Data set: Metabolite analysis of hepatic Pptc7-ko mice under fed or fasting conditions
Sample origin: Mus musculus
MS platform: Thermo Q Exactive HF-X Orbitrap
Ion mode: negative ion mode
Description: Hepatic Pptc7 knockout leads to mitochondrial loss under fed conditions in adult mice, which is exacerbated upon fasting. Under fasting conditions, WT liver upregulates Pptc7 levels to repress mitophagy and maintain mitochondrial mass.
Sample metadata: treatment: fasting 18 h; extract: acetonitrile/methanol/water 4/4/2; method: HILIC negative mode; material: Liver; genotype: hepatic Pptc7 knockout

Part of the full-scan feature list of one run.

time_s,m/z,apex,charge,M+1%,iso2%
630,152.986,2.2e6,-,-,-
630,224.054,1.7e6,-,-,-
630,157.011,1.0e6,-,-,-
630,263.071,1.0e6,-,-,-
630,165.019,9.0e5,-,-,-
630,454.015,8.1e5,-,-,-
630,261.073,6.4e5,-,-,-
631,382.075,5.7e6,1,15,8
631,195.906,2.0e6,-,-,-
631,280.049,9.9e5,-,-,-
631,271.004,8.1e5,-,-,-
631,84.950,6.4e6,-,-,-
631,116.025,1.3e6,-,-,-
631,439.999,1.3e6,-,-,-
631,192.911,8.4e5,-,-,-
632,399.102,1.5e6,-,-,-
632,187.424,1.3e6,-,-,-
632,188.691,1.3e6,-,-,-
632,135.970,1.1e6,-,-,-
632,285.987,1.0e6,-,-,-
632,270.060,9.1e5,-,-,-
632,344.011,8.6e5,-,-,-
632,210.038,4.1e6,-,-,-
632,251.052,1.5e6,-,-,-
632,272.018,1.5e6,-,-,-
632,188.687,1.3e6,-,-,-
632,187.428,1.3e6,-,-,-
632,216.944,9.6e5,-,-,-
632,362.022,7.7e5,-,-,-
632,196.902,7.1e5,-,-,-
633,189.054,3.9e6,-,-,-
633,117.041,1.1e6,-,-,-
633,231.062,6.6e5,-,-,-
633,99.044,6.6e5,-,-,-
633,377.120,4.3e6,1,16,-
633,266.034,3.8e6,-,-,-
633,126.055,2.7e6,1,10,13
633,414.547,2.5e6,2,27,-
633,808.120,2.2e6,1,32,-
633,168.981,1.9e6,-,-,-
633,171.077,1.1e6,-,-,-
633,188.825,1.0e6,-,-,-
633,432.577,9.3e5,-,-,-
633,273.034,9.3e5,-,-,-
633,98.060,7.5e5,-,-,-
634,249.055,5.4e6,1,9,-
634,433.539,1.6e6,2,30,-
634,417.145,1.3e6,-,-,-
634,518.100,1.2e6,2,58,-
634,382.100,1.2e6,-,-,-
634,116.996,8.0e5,-,-,-
634,101.023,1.7e6,-,-,-
634,110.007,1.7e6,-,-,-
634,150.034,7.2e5,-,-,-
635,231.099,2.0e6,-,-,-
635,457.170,1.3e6,1,20,-
635,126.002,1.3e6,-,-,-
635,265.019,1.1e6,-,-,-
635,81.952,9.7e5,-,-,-
635,260.971,6.7e5,-,-,-
636,130.050,2.3e6,-,-,-
636,143.034,1.7e6,-,-,-
636,242.052,1.4e6,-,-,-
636,337.101,1.2e6,-,-,-
636,169.007,1.2e6,-,-,-
636,291.077,1.2e6,-,-,-
636,215.032,1.1e6,-,-,-
636,222.062,8.2e5,-,-,-
636,517.209,7.8e5,-,-,-
636,359.955,6.9e5,-,-,-
636,87.008,2.3e6,-,-,-
636,190.015,1.4e6,-,-,-
636,109.011,7.3e5,-,-,-
637,281.978,4.8e6,-,-,-
637,85.029,3.5e6,-,-,-
637,580.047,2.3e6,-,-,-
637,191.019,1.3e6,-,-,-
637,204.000,1.2e6,-,-,-
637,119.975,1.1e6,-,-,-
637,321.049,1.0e6,-,-,-
637,137.986,8.6e5,-,-,-
637,287.803,8.5e5,-,-,-
637,207.937,7.3e5,-,-,-
637,283.974,7.2e5,-,-,-
637,358.097,6.6e5,-,-,-
637,560.082,5.4e6,1,16,-
637,270.110,3.5e6,1,11,-
637,310.102,3.4e6,1,13,-
637,481.050,3.3e6,1,16,-
637,244.130,1.2e6,-,-,-
637,226.119,1.1e6,-,-,-
637,348.087,1.1e6,-,-,-
637,305.045,1.0e6,-,-,-
637,272.883,1.0e6,-,-,-
637,153.981,7.5e5,-,-,-
638,84.950,5.1e6,-,-,-
638,103.039,4.9e6,-,-,-
638,195.905,2.9e6,-,-,-
638,75.008,2.9e6,-,-,-
638,388.046,2.4e6,-,-,-
638,392.565,2.0e6,-,-,-
638,425.569,1.2e6,-,-,-
638,111.008,1.2e6,-,-,-
638,196.903,1.0e6,-,-,-
638,192.911,9.6e5,-,-,-
638,165.040,8.7e5,-,-,-
638,246.955,8.3e5,-,-,-
639,152.986,6.0e6,-,-,-
639,251.004,4.8e6,-,-,-
639,101.024,3.6e6,-,-,-
639,166.017,2.4e6,-,-,-
639,292.891,1.8e6,-,-,-
639,250.007,1.2e6,-,-,-
639,202.978,9.4e5,-,-,-
639,111.019,9.0e5,-,-,-
639,152.001,7.9e5,-,-,-
639,636.043,7.7e5,-,-,-
639,389.516,6.7e6,2,32,-
639,563.069,2.2e6,1,20,-
639,310.902,1.9e6,1,25,18
639,328.981,1.8e6,-,-,-
639,116.034,1.8e6,-,-,-
639,350.528,1.7e6,-,-,-
639,120.038,1.2e6,-,-,-
639,163.024,1.2e6,-,-,-
639,494.047,1.1e6,-,-,-
639,91.029,1.1e6,-,-,-
639,762.029,9.4e5,-,-,-
639,232.083,9.3e5,-,-,-
639,557.080,7.2e5,-,-,-
639,595.204,6.6e5,-,-,-
640,406.002,4.0e6,1,23,-
640,205.071,3.2e6,-,-,-
640,138.970,2.3e6,-,-,-
640,177.040,1.3e6,-,-,-
640,378.087,9.8e5,-,-,-
640,289.105,8.3e5,-,-,-
640,190.035,7.6e5,-,-,-
640,325.991,7.0e5,-,-,-
640,306.178,3.0e6,-,-,-
640,101.071,1.3e6,-,-,-
640,101.060,1.0e6,-,-,-
640,468.129,8.6e5,-,-,-
640,410.051,8.3e5,-,-,-
641,111.946,4.4e6,-,-,-
641,357.104,2.2e6,-,-,-
641,262.094,1.7e6,-,-,-
641,245.078,7.3e5,-,-,-
641,254.078,6.2e6,1,11,-
641,210.088,3.4e6,1,15,-
641,160.007,2.9e6,-,-,-
641,366.044,2.6e6,-,-,-
641,306.432,1.7e6,-,-,-
641,242.078,1.1e6,-,-,-
641,197.056,9.1e5,-,-,-
641,241.050,8.3e5,-,-,-
641,431.091,8.1e5,-,-,-
642,306.420,6.1e6,1,9,-
642,228.099,4.1e6,1,12,-
642,143.045,2.9e6,-,-,-
642,74.024,1.8e6,-,-,-
642,260.089,1.6e6,-,-,-
642,157.033,1.3e6,-,-,-
642,262.086,8.9e5,-,-,-
642,286.094,8.2e5,-,-,-
642,136.990,3.5e6,-,-,-
642,101.071,2.8e6,-,-,-
642,344.033,1.5e6,-,-,-
642,237.036,1.1e6,-,-,-
642,125.035,8.3e5,-,-,-
642,153.066,6.7e5,-,-,-
643,146.058,4.0e6,-,-,-
643,635.143,2.3e6,1,26,-
643,177.033,1.7e6,-,-,-
643,291.132,1.6e6,-,-,-
643,305.798,1.2e6,-,-,-
643,307.393,1.0e6,-,-,-
643,304.769,9.5e5,-,-,-
643,84.045,9.1e5,-,-,-
643,421.540,8.8e5,-,-,-
643,109.040,8.8e5,-,-,-
643,76.518,8.0e5,-,-,-
643,788.090,7.4e5,-,-,-
643,112.040,4.4e6,-,-,-
643,412.534,4.2e6,2,37,-
643,808.064,8.2e5,-,-,-
643,651.109,6.4e5,-,-,-
644,227.065,3.7e6,-,-,-
644,393.541,1.6e6,-,-,-
644,313.113,1.3e6,-,-,-
644,130.087,1.1e6,-,-,-
644,113.024,1.1e6,-,-,-
645,87.044,6.1e6,-,-,-
645,101.023,5.6e6,1,4,-
645,319.027,3.0e6,-,-,-
645,72.992,2.4e6,-,-,-
645,143.034,1.6e6,-,-,-
645,99.044,1.4e6,-,-,-
645,132.933,9.2e5,-,-,-
645,224.041,8.6e5,-,-,-
